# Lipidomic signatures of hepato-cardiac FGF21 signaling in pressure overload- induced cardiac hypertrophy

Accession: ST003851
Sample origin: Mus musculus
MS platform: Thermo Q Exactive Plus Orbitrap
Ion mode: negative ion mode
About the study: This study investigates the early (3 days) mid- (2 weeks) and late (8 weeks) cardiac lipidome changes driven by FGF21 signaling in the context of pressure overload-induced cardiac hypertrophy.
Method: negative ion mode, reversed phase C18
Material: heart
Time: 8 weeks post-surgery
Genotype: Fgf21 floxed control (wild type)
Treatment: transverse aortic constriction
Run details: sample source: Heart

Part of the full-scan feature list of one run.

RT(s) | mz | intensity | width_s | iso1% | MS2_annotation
499 | 582.5105 | 2.3e6 | 7 | 36 |
501 | 158.9741 | 1.2e6 | 11 | - |
504 | 854.5918 | 5.5e7 | 10 | 50 | PC 38:4, C46H84NO8P [M+HCOO]-
505 | 724.5290 | 1.7e6 | 14 | 41 | C41H76NO7P [M-H]-
505 | 794.5705 | 5.4e5 | 10 | 53 |
510 | 968.4200 | 1.9e6 | 16 | 48 |
510 | 891.4676 | 5.0e6 | 15 | - |
510 | 966.4200 | 1.7e6 | 16 | - |
510 | 962.4203 | 1.1e6 | 16 | - |
511 | 965.4205 | 1.4e6 | 16 | - |
512 | 971.4256 | 5.1e5 | 11 | - |
513 | 790.5398 | 3.1e8 | 12 | 50 | PE 40:6, C45H78NO8P [M-H]-
513 | 906.4602 | 6.0e5 | 17 | - |
515 | 890.4646 | 8.7e6 | 15 | - |
515 | 880.6076 | 8.6e6 | 12 | 53 |
515 | 892.4697 | 1.7e6 | 15 | 26 |
515 | 967.4210 | 1.2e6 | 17 | - |
515 | 788.5454 | 1.1e6 | 5 | 52 |
515 | 964.4186 | 6.3e5 | 17 | - |
515 | 963.4235 | 5.0e5 | 16 | - |
515 | 888.4712 | 4.2e5 | 14 | - |
516 | 816.5551 | 4.1e6 | 6 | 45 |
519 | 748.5291 | 1.7e6 | 12 | 53 |
520 | 892.6082 | 5.1e5 | 8 | 67 | PC 41:6, C49H86NO8P [M+HCOO]-
523 | 190.8873 | 5.2e5 | 11 | - |
523 | 156.8935 | 4.4e5 | 10 | - |
524 | 775.5501 | 2.0e6 | 14 | 47 | PG 36:1, C42H81O10P [M-H]-
525 | 862.5971 | 1.8e6 | 10 | 56 |
526 | 204.9395 | 5.5e5 | 12 | - |
526 | 770.5719 | 5.2e5 | 12 | - |
527 | 156.8935 | 5.2e5 | 4 | - |
528 | 830.5929 | 5.9e7 | 12 | 50 | PC 36:2, C44H84NO8P [M+HCOO]-
528 | 162.8922 | 9.9e5 | 23 | - |
528 | 160.8914 | 7.3e5 | 23 | - |
528 | 190.8873 | 6.9e5 | 6 | - |
528 | 159.8926 | 6.0e5 | 23 | - |
529 | 184.8887 | 4.1e5 | 23 | - |
533 | 856.6085 | 8.1e5 | 13 | 55 |
535 | 716.5244 | 3.0e6 | 13 | 47 | PE 34:1, C39H76NO8P [M-H]-
536 | 204.9395 | 5.1e5 | 9 | - |
537 | 158.0810 | 4.4e5 | 23 | - |
538 | 158.9742 | 1.3e6 | 32 | - |
538 | 736.5296 | 5.8e5 | 9 | 43 |
540 | 892.6082 | 3.0e6 | 11 | 55 | PC 41:6, C49H86NO8P [M+HCOO]-
544 | 868.4706 | 8.5e5 | 10 | - |
544 | 943.4215 | 6.6e5 | 10 | - |
545 | 789.6130 | 7.7e5 | 15 | 49 | SM 37:1;O2, C42H85N2O6P [M+HCOO]-
547 | 766.5402 | 1.1e8 | 10 | 47 |
547 | 944.4205 | 1.2e6 | 10 | 43 |
547 | 942.4203 | 1.0e6 | 9 | - |
547 | 941.4206 | 8.2e5 | 9 | - |
547 | 938.4215 | 6.7e5 | 9 | 44 |
548 | 866.4650 | 5.2e6 | 9 | 57 |
549 | 790.5396 | 3.9e6 | 3 | 45 |
549 | 878.5927 | 1.1e6 | 3 | 46 |
549 | 804.5764 | 7.6e5 | 3 | - |
550 | 915.4694 | 5.1e5 | 17 | 53 |
551 | 892.4811 | 4.1e5 | 7 | 50 |
552 | 180.8584 | 5.1e5 | 17 | - |
553 | 792.5559 | 1.3e7 | 10 | 50 | PE 40:5, C45H80NO8P [M-H]-
558 | 243.8240 | 4.0e5 | 15 | 8 |
559 | 246.8237 | 6.0e5 | 14 | - |
559 | 864.6136 | 5.9e5 | 9 | 47 |
560 | 804.5562 | 1.6e6 | 10 | 48 |
561 | 243.8992 | 5.2e5 | 8 | - |
561 | 242.9057 | 4.5e5 | 11 | - |
562 | 906.6245 | 5.4e5 | 9 | 53 | PC 42:6, C50H88NO8P [M+HCOO]-
562 | 156.8936 | 4.7e5 | 17 | - |
563 | 159.8926 | 5.0e5 | 18 | - |
564 | 788.5822 | 2.5e6 | 11 | 48 |
567 | 880.6083 | 3.2e6 | 10 | 55 |
569 | 856.6078 | 4.3e6 | 12 | 51 | PC 38:3, C46H86NO8P [M+HCOO]-
570 | 742.5403 | 3.6e7 | 11 | 47 |
570 | 818.5924 | 9.4e5 | 17 | 45 |
571 | 842.4648 | 1.9e6 | 10 | 59 |
572 | 764.5820 | 4.6e5 | 18 | 45 | C41H83NO9P-
573 | 949.4256 | 9.1e5 | 10 | - |
574 | 874.4700 | 4.9e6 | 9 | 60 |
574 | 750.5443 | 1.6e6 | 10 | 52 |
574 | 952.4254 | 1.3e6 | 10 | 41 |
574 | 950.4253 | 9.0e5 | 10 | 88 |
575 | 774.5450 | 8.2e7 | 10 | 48 |
575 | 946.4259 | 6.4e5 | 10 | 46 |
577 | 768.5566 | 6.1e5 | 12 | 58 |
578 | 596.5262 | 1.0e7 | 9 | 38 |
578 | 613.5161 | 1.2e6 | 8 | 32 |
578 | 745.6108 | 8.1e5 | 17 | - |
578 | 923.4741 | 5.2e5 | 13 | 65 |
578 | 710.5038 | 5.1e5 | 9 | 48 |
579 | 800.5605 | 1.4e6 | 9 | 61 | C47H80NO7P [M-H]-
579 | 180.8584 | 5.6e5 | 18 | - |
583 | 804.5560 | 9.0e6 | 10 | 50 |
588 | 868.6086 | 1.4e6 | 13 | 50 | PC 39:4, C47H86NO8P [M+HCOO]-
588 | 790.5979 | 7.0e5 | 20 | - |
589 | 204.9396 | 4.5e5 | 33 | - |
594 | 200.8580 | 1.7e6 | 42 | - |
598 | 245.8946 | 6.6e5 | 18 | - |
599 | 243.8993 | 1.6e6 | 19 | - |
599 | 244.8971 | 1.2e6 | 18 | - |
599 | 198.9035 | 4.3e5 | 20 | - |
601 | 242.9057 | 7.4e5 | 39 | - |
601 | 199.8502 | 5.4e5 | 38 | - |
602 | 776.5613 | 2.4e6 | 11 | 48 | C45H80NO7P [M-H]-
603 | 780.5559 | 5.2e5 | 11 | - |
604 | 243.8240 | 6.3e5 | 43 | - |
604 | 246.8237 | 9.4e5 | 42 | - |
604 | 244.8229 | 6.6e5 | 40 | - |
608 | 336.8563 | 5.1e5 | 41 | - |
609 | 792.5563 | 1.4e7 | 11 | 49 | PE 40:5, C45H80NO8P [M-H]-
609 | 240.8250 | 6.2e5 | 42 | - |
610 | 158.0810 | 4.2e5 | 62 | - |
613 | 700.5296 | 2.6e6 | 12 | 43 | C39H76NO7P [M-H]-
614 | 768.5560 | 4.7e6 | 11 | 46 | PE 38:3, C43H80NO8P [M-H]-
614 | 844.6087 | 1.5e6 | 13 | 51 | PC 37:2, C45H86NO8P [M+HCOO]-
620 | 750.5455 | 1.3e7 | 11 | 48 |
621 | 882.6243 | 1.3e6 | 11 | 57 |
623 | 204.9396 | 4.8e5 | 16 | - |
625 | 906.6243 | 1.5e6 | 13 | 54 | PC 42:6, C50H88NO8P [M+HCOO]-
625 | 745.6113 | 4.4e5 | 19 | - |
629 | 803.6298 | 1.4e7 | 13 | 50 | SM 38:1;O2, C43H87N2O6P [M+HCOO]-
629 | 776.5612 | 7.8e6 | 11 | 46 | C45H80NO7P [M-H]-
629 | 780.5558 | 2.4e6 | 12 | 48 |
629 | 829.6451 | 5.4e5 | 14 | 60 | SM 40:2;O2, C45H89N2O6P [M+HCOO]-
629 | 204.9396 | 5.1e5 | 10 | - |
630 | 860.5915 | 4.7e5 | 34 | - |
632 | 859.5883 | 7.3e5 | 44 | - |
635 | 190.8874 | 6.4e5 | 27 | - |
639 | 806.5928 | 4.0e6 | 13 | 46 |
640 | 242.9057 | 4.7e5 | 16 | - |
640 | 244.8970 | 4.4e5 | 10 | - |
641 | 246.8237 | 4.6e5 | 14 | - |
641 | 243.8992 | 1.0e6 | 11 | - |
642 | 818.5717 | 5.7e5 | 12 | 53 | C47H82NO8P [M-H]-
649 | 204.9396 | 4.9e5 | 14 | - |
649 | 156.8936 | 5.4e5 | 82 | - |
650 | 855.6604 | 3.1e6 | 10 | 57 | SM 42:3;O2, C47H91N2O6P [M+HCOO]-
651 | 727.5486 | 2.7e6 | 11 | - |
653 | 726.5453 | 5.8e6 | 11 | - | C41H78NO7P [M-H]-
653 | 728.5515 | 6.1e5 | 11 | - |
653 | 752.5606 | 4.3e5 | 13 | - |
655 | 756.5555 | 6.7e5 | 10 | 43 |
655 | 156.8936 | 4.7e5 | 6 | - |
656 | 832.6086 | 2.6e7 | 20 | 50 |
656 | 829.6455 | 3.3e6 | 14 | - | SM 40:2;O2, C45H89N2O6P [M+HCOO]-
656 | 831.6520 | 5.3e5 | 13 | - |
658 | 830.6489 | 1.6e6 | 13 | - |
658 | 190.8873 | 5.8e5 | 7 | - |
660 | 788.5609 | 8.0e5 | 13 | - | C46H80NO7P [M-H]-
665 | 794.5716 | 2.2e6 | 10 | - | C45H82NO8P [M-H]-
665 | 156.8936 | 5.2e5 | 10 | - |
667 | 795.5750 | 1.1e6 | 11 | - |
668 | 610.5420 | 8.7e5 | 9 | 39 |
670 | 818.5719 | 2.5e6 | 11 | 49 | C47H81NO8P-
676 | 882.6243 | 4.9e5 | 14 | 52 | PC 40:4, C48H88NO8P [M+HCOO]-
683 | 859.6274 | 1.1e6 | 17 | 27 |
683 | 718.5403 | 9.5e5 | 11 | 41 |
686 | 858.6241 | 1.9e6 | 17 | - | PC 38:2, C46H88NO8P [M+HCOO]-
686 | 649.4549 | 4.1e5 | 10 | 44 |
692 | 776.5610 | 7.6e5 | 17 | 54 | C45H79NO7P-
696 | 817.6453 | 6.8e5 | 14 | 49 | SM 39:1;O2, C44H89N2O6P [M+HCOO]-
699 | 636.5579 | 7.9e5 | 9 | 41 |
699 | 805.6453 | 4.9e5 | 12 | 46 | SM 38:0;O2, C43H89N2O6P [M+HCOO]-
706 | 744.5563 | 5.6e6 | 13 | 44 |
709 | 199.8502 | 6.1e5 | 39 | - |
712 | 199.8502 | 6.3e5 | 5 | - |
714 | 201.8581 | 4.6e5 | 113 | - |
716 | 161.8844 | 4.2e5 | 132 | - |
718 | 199.8502 | 6.0e5 | 5 | - |
720 | 843.6606 | 6.1e5 | 17 | 61 | SM 41:2;O2, C46H91N2O6P [M+HCOO]-
721 | 199.8502 | 5.1e5 | 7 | - |
722 | 794.5716 | 1.1e6 | 12 | 43 |
724 | 818.6486 | 1.7e6 | 16 | 27 |
727 | 817.6453 | 3.8e6 | 15 | - | SM 39:1;O2, C44H89N2O6P [M+HCOO]-
731 | 770.5713 | 7.0e5 | 15 | 52 | C43H82NO8P [M-H]-
735 | 190.8874 | 6.8e5 | 79 | - |
735 | 199.8502 | 6.4e5 | 11 | - |
741 | 190.8874 | 6.8e5 | 50 | - |
741 | 240.8250 | 6.0e5 | 114 | - |
741 | 156.8936 | 6.0e5 | 85 | - |
741 | 336.8562 | 5.8e5 | 114 | - |
741 | 188.8866 | 4.8e5 | 212 | - |
741 | 187.8878 | 4.5e5 | 177 | - |
742 | 200.8580 | 1.9e6 | 115 | - |
742 | 162.8922 | 8.9e5 | 239 | - |
742 | 159.8926 | 6.3e5 | 214 | - |
742 | 334.8556 | 4.1e5 | 113 | - |
742 | 245.8242 | 4.0e5 | 110 | - |
745 | 199.8502 | 6.8e5 | 7 | - |
755 | 778.5765 | 1.2e6 | 13 | 45 |
755 | 828.5924 | 8.6e5 | 12 | 43 |
755 | 846.6237 | 5.7e5 | 27 | 47 | PC 37:1, C45H88NO8P [M+HCOO]-
755 | 859.5882 | 4.4e5 | 17 | - |
758 | 802.5769 | 9.4e6 | 14 | 52 | C47H82NO7P [M-H]-
758 | 843.6605 | 1.5e6 | 18 | 51 | SM 41:2;O2, C46H91N2O6P [M+HCOO]-
763 | 204.9396 | 5.5e5 | 139 | - |
763 | 156.8936 | 5.4e5 | 6 | - |
763 | 187.8878 | 4.3e5 | 37 | - |
765 | 243.8241 | 6.8e5 | 115 | - |
765 | 199.8502 | 6.1e5 | 20 | - |
768 | 199.8502 | 5.9e5 | 3 | - |
